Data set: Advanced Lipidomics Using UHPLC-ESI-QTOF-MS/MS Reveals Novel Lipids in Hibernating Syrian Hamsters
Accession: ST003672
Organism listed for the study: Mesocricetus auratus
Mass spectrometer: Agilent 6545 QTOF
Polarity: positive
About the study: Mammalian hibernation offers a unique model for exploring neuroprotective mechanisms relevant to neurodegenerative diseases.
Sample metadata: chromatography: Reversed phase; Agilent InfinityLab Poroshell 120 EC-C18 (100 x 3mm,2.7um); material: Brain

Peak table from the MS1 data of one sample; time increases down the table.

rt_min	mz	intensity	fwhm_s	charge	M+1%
3.72	250.178	6.3e2	4	-	-
3.72	242.210	5.6e2	3	-	-
3.72	609.394	5.6e2	9	-	-
3.72	814.520	5.0e2	5	-	-
3.73	226.180	1.8e3	3	-	-
3.73	646.407	7.7e2	4	1	44
3.73	209.153	6.3e2	3	-	-
3.73	109.101	6.2e2	4	-	-
3.73	532.338	6.1e2	4	-	-
3.73	774.527	4.9e2	23	1	77
3.73	435.378	4.6e2	8	-	-
3.73	211.169	1.5e3	3	-	-
3.73	175.148	1.5e3	3	-	-
3.73	496.420	1.5e3	93	-	-
3.73	193.158	1.5e3	4	-	-
3.73	227.211	1.2e3	3	-	-
3.73	270.242	1.0e3	4	-	-
3.73	654.372	6.7e2	4	-	-
3.73	339.298	5.4e2	6	-	-
3.73	850.576	4.7e2	13	-	-
3.74	473.394	6.1e2	3	-	-
3.74	424.282	1.1e3	3	-	-
3.74	431.391	7.5e2	26	-	-
3.74	804.536	6.9e2	17	-	-
3.74	405.368	5.0e2	45	-	-
3.75	371.101	1.6e3	3	1	36
3.75	223.064	9.4e2	3	-	-
3.75	611.169	4.7e2	3	-	-
3.75	325.285	6.2e2	3	-	-
3.75	541.451	5.5e2	40	-	-
3.75	463.388	4.7e2	3	-	-
3.76	415.361	7.6e2	4	-	-
3.76	445.119	5.6e2	3	-	-
3.76	828.503	4.7e2	5	-	-
3.77	294.206	5.1e2	23	-	-
3.78	388.394	1.3e3	72	-	-
3.78	327.300	9.0e2	3	-	-
3.78	391.349	6.8e2	65	-	-
3.78	112.095	5.3e2	5	-	-
3.79	564.364	8.9e2	5	-	-
3.79	381.309	8.2e2	4	-	-
3.79	679.474	6.8e2	13	-	-
3.79	862.615	5.4e2	10	-	-
3.79	788.542	1.1e3	6	1	55
3.79	439.384	5.6e2	2	-	-
3.80	178.123	5.3e2	6	-	-
3.82	832.555	5.4e2	7	-	-
3.82	862.539	4.7e2	5	-	-
3.83	872.529	5.7e2	3	-	-
3.84	388.318	4.9e2	65	-	-
3.85	101.107	7.4e2	2	-	-
3.85	425.367	5.0e2	22	-	-
3.85	836.539	4.8e2	9	-	-
3.85	477.404	1.9e3	4	1	30
3.85	786.527	1.4e3	4	-	-
3.85	441.334	1.1e3	4	-	-
3.85	419.351	1.0e3	4	-	-
3.85	848.561	9.2e2	17	1	47
3.85	172.115	5.2e2	39	-	-
3.86	828.534	1.3e3	6	1	69
3.86	310.310	1.1e3	4	-	-
3.86	401.342	1.0e3	5	-	-
3.86	350.303	4.9e2	4	-	-
3.87	539.405	7.4e2	3	-	-
3.87	433.331	7.0e2	5	-	-
3.87	532.366	6.2e2	3	-	-
3.88	668.389	5.5e2	3	-	-
3.88	399.325	1.5e3	4	-	-
3.88	439.318	5.7e2	5	-	-
3.88	870.511	5.0e2	5	-	-
3.89	575.420	7.7e2	3	-	-
3.89	760.511	6.5e2	5	1	72
3.89	907.572	4.7e2	5	-	-
3.89	488.311	1.0e3	4	-	-
3.89	549.425	7.7e2	4	1	53
3.90	580.397	6.9e2	3	-	-
3.90	510.294	5.6e2	3	-	-
3.91	400.331	5.1e2	5	-	-
3.91	167.154	4.6e2	4	-	-
3.92	175.148	1.3e3	3	-	-
3.92	198.185	1.0e3	5	-	-
3.92	211.169	9.5e2	4	-	-
3.92	559.430	5.0e2	12	-	-
3.92	270.242	4.9e2	3	-	-
3.92	840.558	4.7e2	66	-	-
3.92	846.545	1.5e3	11	1	55
3.92	408.368	1.3e3	64	-	-
3.92	250.178	8.6e2	3	-	-
3.92	181.159	7.0e2	3	-	-
3.92	364.342	5.5e2	58	-	-
3.92	398.363	4.8e2	4	-	-
3.93	226.180	1.5e3	4	-	-
3.93	424.282	8.2e2	3	-	-
3.93	221.175	7.6e2	3	-	-
3.93	459.342	6.6e2	10	-	-
3.93	227.211	5.7e2	3	-	-
3.93	193.159	1.3e3	3	-	-
3.93	888.557	9.8e2	6	1	47
3.93	848.526	7.1e2	8	1	70
3.93	266.173	5.8e2	3	-	-
3.93	820.535	4.8e2	9	1	62
3.94	832.530	5.2e2	2	-	-
3.94	882.617	8.9e2	5	1	54
3.95	367.281	8.9e2	3	-	-
3.95	426.372	6.2e2	11	-	-
3.95	427.387	4.8e2	23	-	-
3.96	873.563	5.3e2	22	-	-
3.96	475.389	4.6e2	15	-	-
3.96	399.361	4.8e2	5	-	-
3.97	527.436	7.2e2	66	-	-
3.97	294.206	4.7e2	9	-	-
3.97	854.550	5.6e2	29	-	-
3.97	876.593	5.5e2	13	-	-
3.97	312.362	4.7e2	8	-	-
3.98	786.526	1.5e3	4	1	54
3.98	814.555	1.2e3	10	1	58
3.98	850.626	9.0e2	4	1	51
3.98	828.531	6.6e2	5	-	-
3.98	632.441	5.4e2	5	-	-
3.98	279.093	5.2e2	3	-	-
3.98	424.339	5.2e2	2	-	-
3.98	866.622	1.5e3	4	1	57
3.98	818.587	1.0e3	11	1	58
3.98	411.246	6.0e2	4	-	-
3.98	489.401	5.5e2	4	-	-
3.98	182.165	5.3e2	20	-	-
3.99	872.560	9.7e2	9	-	-
3.99	538.350	7.0e2	4	-	-
3.99	846.512	6.7e2	6	-	-
3.99	864.606	5.0e2	3	-	-
3.99	844.597	4.8e2	4	-	-
4.00	810.577	1.4e3	14	-	-
4.00	816.569	9.8e2	10	1	50
4.00	714.470	5.6e2	2	-	-
4.00	870.508	5.0e2	6	-	-
4.00	601.440	4.6e2	5	-	-
4.00	385.345	4.6e2	8	-	-
4.00	587.426	2.1e3	3	1	36
4.00	475.339	1.4e3	4	-	-
4.00	760.512	7.3e2	6	-	-
4.00	797.549	6.2e2	4	-	-
4.00	804.542	5.1e2	8	-	-
4.00	796.544	5.0e2	9	-	-
4.00	428.377	4.9e2	4	-	-
4.00	833.568	4.6e2	4	-	-
4.01	828.535	7.5e2	13	-	-
4.01	616.397	6.8e2	4	1	54
4.01	546.401	6.3e2	3	-	-
4.01	551.354	5.8e2	3	-	-
4.02	417.336	1.3e3	5	-	-
4.02	112.095	4.7e2	8	-	-
4.02	328.321	2.0e3	3	1	29
4.02	387.369	1.8e3	3	-	-
4.02	297.290	1.7e3	4	-	-
4.02	812.541	1.2e3	10	-	-
4.02	386.376	8.8e2	3	-	-
4.02	254.285	8.6e2	3	-	-
4.02	671.569	6.8e2	3	-	-
4.02	351.298	6.4e2	2	-	-
4.03	589.452	1.2e3	4	1	43
4.03	834.542	6.0e2	5	-	-
4.03	400.332	5.1e2	5	-	-
4.03	615.458	4.6e2	6	-	-
4.04	830.518	8.5e2	8	-	-
4.04	413.265	6.8e2	4	-	-
4.04	418.340	5.1e2	5	-	-
4.04	360.362	4.7e2	10	-	-
4.04	702.536	4.7e2	50	-	-
4.04	493.400	1.3e3	4	1	47
4.04	369.384	1.2e3	65	-	-
4.04	890.573	8.4e2	22	-	-
4.05	572.453	4.9e2	20	-	-
4.05	479.384	4.6e2	6	-	-
4.05	341.315	2.1e3	3	-	-
4.05	553.420	1.5e3	4	1	41
4.05	314.305	7.6e2	4	-	-
4.06	363.307	5.3e2	7	-	-
4.06	552.401	4.6e2	4	-	-
4.06	400.372	1.2e3	4	-	-
4.06	813.546	7.1e2	10	-	-
4.06	810.526	6.0e2	7	-	-
4.07	431.363	1.2e3	3	1	34
4.07	429.371	7.8e2	21	-	-
4.07	672.423	7.2e2	3	1	58
4.07	780.538	6.6e2	26	-	-
4.09	850.576	4.9e2	4	-	-
4.09	838.549	4.9e2	9	-	-
4.10	644.494	5.7e2	65	-	-
4.10	609.217	5.5e2	2	-	-
4.10	891.577	4.8e2	21	-	-
4.11	568.191	1.6e3	3	1	53
4.11	889.564	5.1e2	4	-	-
4.11	543.437	4.8e2	16	-	-
4.11	455.334	1.4e3	3	1	32
4.12	822.551	5.5e2	5	-	-
4.12	415.341	5.0e2	3	-	-
4.12	491.384	5.0e2	7	-	-
4.12	412.389	4.6e2	4	-	-
4.14	594.412	8.9e2	4	1	39
4.14	630.413	7.9e2	4	1	41
4.14	796.530	6.4e2	5	1	52
4.14	816.537	6.3e2	1	-	-
4.14	579.434	5.9e2	5	-	-
4.14	775.526	5.2e2	15	-	-
4.14	354.337	5.1e2	4	-	-
4.14	510.355	1.5e3	4	-	-
4.14	848.528	8.9e2	14	-	-
4.14	832.533	8.0e2	12	-	-
4.14	778.521	5.8e2	14	-	-
4.15	475.339	4.8e2	6	-	-
4.15	385.379	1.0e3	42	-	-
4.15	864.522	6.8e2	8	-	-
4.15	463.316	5.1e2	8	-	-
4.15	804.538	4.5e2	7	-	-
4.16	760.511	9.1e2	4	1	54
4.16	728.485	8.2e2	4	-	-
4.16	870.546	8.0e2	5	1	46
4.16	282.279	6.5e2	7	-	-
4.16	340.393	1.1e3	51	-	-
4.17	846.512	1.0e3	6	1	62
4.17	814.521	8.1e2	16	-	-
4.17	571.461	7.0e2	30	-	-
4.17	569.415	6.9e2	6	-	-
4.17	849.531	5.1e2	7	-	-
4.17	294.206	5.4e2	13	-	-
4.17	377.328	5.3e2	12	-	-
4.17	386.346	4.8e2	4	-	-
4.17	506.388	4.8e2	7	-	-
4.18	425.369	5.2e2	15	-	-
4.20	385.343	1.4e3	4	-	-
4.20	459.344	1.2e3	3	1	37
4.20	359.315	1.1e3	3	-	-
4.20	537.375	7.5e2	4	-	-
4.20	830.517	6.8e2	5	-	-
4.20	601.475	5.0e2	8	-	-
4.20	608.428	1.2e3	4	1	56
4.20	783.663	8.2e2	3	1	58
4.20	397.271	7.5e2	4	-	-
4.20	521.118	6.4e2	4	-	-
4.21	739.605	7.0e2	3	-	-
4.21	383.443	5.2e2	3	-	-
4.21	843.550	5.0e2	6	1	62
4.21	815.525	4.7e2	14	-	-
4.22	475.389	8.0e2	4	-	-
4.22	558.352	6.6e2	4	1	46
4.22	341.263	7.7e2	22	-	-
4.22	653.473	7.1e2	5	-	-
4.22	365.303	4.9e2	2	-	-
4.22	399.357	4.7e2	11	-	-
4.23	552.402	7.8e2	4	-	-
4.23	172.115	5.4e2	16	-	-
4.23	382.440	8.1e2	19	-	-
4.23	552.366	5.8e2	4	-	-
4.24	424.362	1.3e3	112	-	-
4.24	686.439	1.0e3	3	1	54
4.24	553.409	5.1e2	3	-	-
4.24	559.431	4.6e2	19	-	-
4.24	828.503	8.1e2	6	1	48
4.24	711.587	6.6e2	17	-	-
4.24	833.535	5.2e2	21	-	-
4.24	525.426	4.7e2	6	-	-
4.26	847.550	6.0e2	7	-	-
4.26	571.431	4.8e2	15	-	-
4.26	538.144	8.9e2	6	-	-
4.27	506.388	5.2e2	6	-	-
4.27	751.523	5.0e2	8	-	-
4.27	826.570	4.8e2	7	-	-
4.27	775.529	4.6e2	4	-	-
4.28	753.525	4.8e2	7	-	-
4.28	578.417	4.8e2	5	-	-
4.28	327.201	4.7e2	11	-	-
4.28	358.368	4.6e2	41	-	-
4.30	547.432	1.3e3	6	1	43
4.30	105.029	5.1e2	19	-	-
4.30	511.360	1.4e3	5	1	27
4.30	573.412	8.8e2	6	-	-
4.30	314.305	7.8e2	4	-	-
4.30	515.406	7.1e2	9	-	-
4.30	513.421	6.2e2	36	-	-
4.30	736.526	4.6e2	7	-	-
4.31	372.347	1.9e3	5	1	30
4.31	456.368	1.5e3	4	1	43
4.31	810.526	1.0e3	10	1	62
4.31	360.362	5.0e2	77	-	-
4.31	769.569	5.7e2	6	-	-
4.31	737.531	4.9e2	16	-	-
4.32	457.285	7.2e2	5	-	-
4.32	742.636	6.4e2	3	-	-
4.32	854.551	5.4e2	11	-	-
4.32	532.384	5.2e2	2	-	-
4.32	479.335	5.0e2	10	-	-
4.32	795.588	5.0e2	4	-	-
4.32	804.540	4.9e2	8	-	-
4.32	104.992	4.8e2	7	-	-
4.32	228.179	4.5e2	9	-	-
4.33	747.592	2.0e3	4	1	60
4.33	739.605	1.1e3	5	1	65
4.33	735.526	1.0e3	5	-	-
4.33	463.302	9.6e2	5	-	-
4.33	828.537	8.1e2	8	1	55
4.33	746.594	6.9e2	2	-	-
4.33	267.269	6.9e2	5	-	-
4.33	782.666	5.4e2	5	-	-
4.33	279.159	5.4e2	14	-	-
4.33	561.414	5.0e2	3	-	-
4.34	128.954	2.1e3	173	-	-
4.34	397.271	1.7e3	7	1	25
4.34	805.541	1.3e3	6	-	-
4.34	637.476	1.0e3	5	1	44
4.34	832.565	9.2e2	10	1	47
4.34	831.553	6.8e2	16	-	-
4.34	852.595	5.1e2	13	-	-
4.34	188.969	5.0e2	9	-	-
4.36	418.368	8.0e2	4	-	-
4.36	493.401	5.1e2	6	-	-
4.36	601.476	5.1e2	23	-	-
4.37	472.410	1.2e3	3	1	40
4.37	701.564	5.5e2	14	-	-
4.37	859.584	5.4e2	10	-	-
4.37	850.622	5.2e2	9	-	-
4.37	597.447	5.1e2	5	-	-
4.37	458.323	5.0e2	5	-	-
4.38	383.330	1.5e3	6	-	-
4.38	761.543	1.2e3	5	-	-
4.38	437.352	9.4e2	9	-	-
4.38	874.579	9.0e2	8	1	69
4.38	615.489	5.6e2	21	-	-
4.38	840.573	5.0e2	5	-	-
4.38	424.354	9.3e2	1	-	-
4.38	848.609	9.2e2	5	-	-
4.38	733.515	7.6e2	4	1	51
4.38	777.540	7.1e2	10	-	-
4.38	727.581	7.1e2	20	-	-
4.38	481.399	6.5e2	7	-	-
4.38	723.550	4.8e2	7	-	-
4.38	778.533	4.6e2	12	-	-
4.39	429.289	1.3e3	8	-	-
4.39	816.570	9.2e2	11	1	59
4.39	626.546	7.0e2	6	1	63
4.39	763.550	6.8e2	10	-	-
4.39	725.566	6.3e2	13	-	-
4.39	728.585	6.1e2	19	-	-
4.39	815.559	6.0e2	26	-	-
4.39	184.170	5.9e2	57	-	-
4.39	864.606	5.7e2	10	1	60
4.39	799.567	5.6e2	7	1	74
4.39	821.598	5.5e2	7	-	-
4.39	890.578	5.2e2	8	-	-
4.39	850.580	4.9e2	16	-	-
4.39	860.594	4.6e2	13	-	-
4.40	650.546	1.1e3	3	-	-
4.40	441.334	9.7e2	3	-	-
4.40	529.422	7.7e2	9	-	-
4.40	410.323	7.4e2	6	-	-
4.40	311.305	6.7e2	3	-	-
4.40	594.438	6.5e2	3	-	-
4.40	395.356	6.3e2	17	-	-
4.40	610.551	5.8e2	5	-	-
4.40	741.560	5.7e2	12	1	63
4.40	739.545	5.2e2	11	-	-
4.40	683.556	4.6e2	13	-	-
4.40	459.394	2.0e3	3	1	33
4.40	443.305	1.3e3	7	1	46
4.40	846.596	1.2e3	3	1	46
4.40	429.370	1.1e3	5	-	-
4.40	745.584	8.5e2	6	1	55
4.40	775.527	6.6e2	3	-	-
4.40	559.399	5.8e2	8	-	-
4.41	812.542	1.1e3	4	1	58
4.41	816.536	6.0e2	4	1	66
4.41	407.314	5.9e2	2	-	-
4.41	822.575	5.5e2	3	-	-
4.41	722.518	4.7e2	3	-	-
4.41	832.534	7.7e2	20	1	63
4.41	685.570	7.5e2	18	1	68
4.41	781.630	6.2e2	3	-	-
4.41	838.523	5.4e2	18	-	-
4.41	709.571	5.2e2	20	-	-
4.41	182.165	5.2e2	20	-	-
4.41	856.534	5.0e2	6	-	-
4.41	488.393	4.7e2	7	-	-
4.42	761.578	1.1e3	7	1	43
4.42	668.558	7.1e2	8	-	-
4.42	541.421	6.1e2	4	-	-
4.42	370.386	4.8e2	20	-	-
4.43	350.326	5.0e2	14	-	-
4.43	573.460	4.8e2	8	-	-
4.44	593.450	4.8e2	2	-	-
4.44	439.298	9.7e2	6	-	-
4.44	600.471	8.1e2	32	-	-
4.44	440.300	4.8e2	2	-	-
4.44	405.368	4.6e2	10	-	-
4.46	370.432	4.7e2	42	-	-
4.46	622.444	1.0e3	4	-	-
4.46	341.305	6.8e2	7	-	-
4.46	230.957	4.6e2	7	-	-
4.47	807.557	2.0e3	23	-	-
4.47	385.378	8.9e2	25	-	-
4.47	623.447	7.2e2	2	-	-
4.47	164.928	5.5e2	12	-	-
